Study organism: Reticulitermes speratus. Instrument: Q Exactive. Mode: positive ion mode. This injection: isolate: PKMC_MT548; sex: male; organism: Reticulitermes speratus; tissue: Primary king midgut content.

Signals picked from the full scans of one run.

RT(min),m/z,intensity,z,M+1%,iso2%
11.25,241.2163,2.7e4,-,-,-
11.25,330.9770,2.3e4,-,-,-
11.28,465.4053,6.5e4,-,-,-
11.28,332.2795,6.1e4,-,-,-
11.28,293.2109,3.4e4,-,-,-
11.28,281.2474,3.2e4,-,-,-
11.28,917.5741,2.4e4,-,-,-
11.28,359.9471,2.3e4,-,-,-
11.28,225.1314,2.3e4,-,-,-
11.31,502.4127,8.7e4,-,-,-
11.31,621.4409,3.4e4,-,-,-
11.31,527.8590,2.3e4,-,-,-
11.31,533.3879,2.2e4,-,-,-
11.34,576.4108,6.4e4,1,61,-
11.34,330.9660,6.3e4,-,-,-
11.34,222.1125,4.1e4,-,-,-
11.37,794.5260,4.1e4,-,-,-
11.37,398.8319,3.4e4,-,-,-
11.37,318.2275,2.8e4,-,-,-
11.37,241.2037,2.8e4,-,-,-
11.37,318.9437,2.5e4,-,-,-
11.37,272.9377,2.4e4,-,-,-
11.41,321.2059,2.2e4,-,-,-
11.44,314.2688,8.4e4,-,-,-
11.44,443.3402,6.4e4,-,-,-
11.44,488.3588,5.2e4,-,-,-
11.44,445.3363,4.8e4,-,-,-
11.44,355.8763,2.6e4,-,-,-
11.44,338.9071,2.5e4,-,-,-
11.44,794.3245,2.5e4,-,-,-
11.44,246.1700,2.5e4,-,-,-
11.44,369.1246,2.3e4,-,-,-
11.47,304.2300,4.7e4,-,-,-
11.47,784.4902,2.7e4,-,-,-
11.47,261.9174,2.6e4,-,-,-
11.50,532.3848,7.4e4,-,-,-
11.50,750.5005,7.0e4,1,48,-
11.50,573.9002,5.2e4,-,-,-
11.50,271.1540,4.4e4,-,-,-
11.50,336.9092,3.1e4,-,-,-
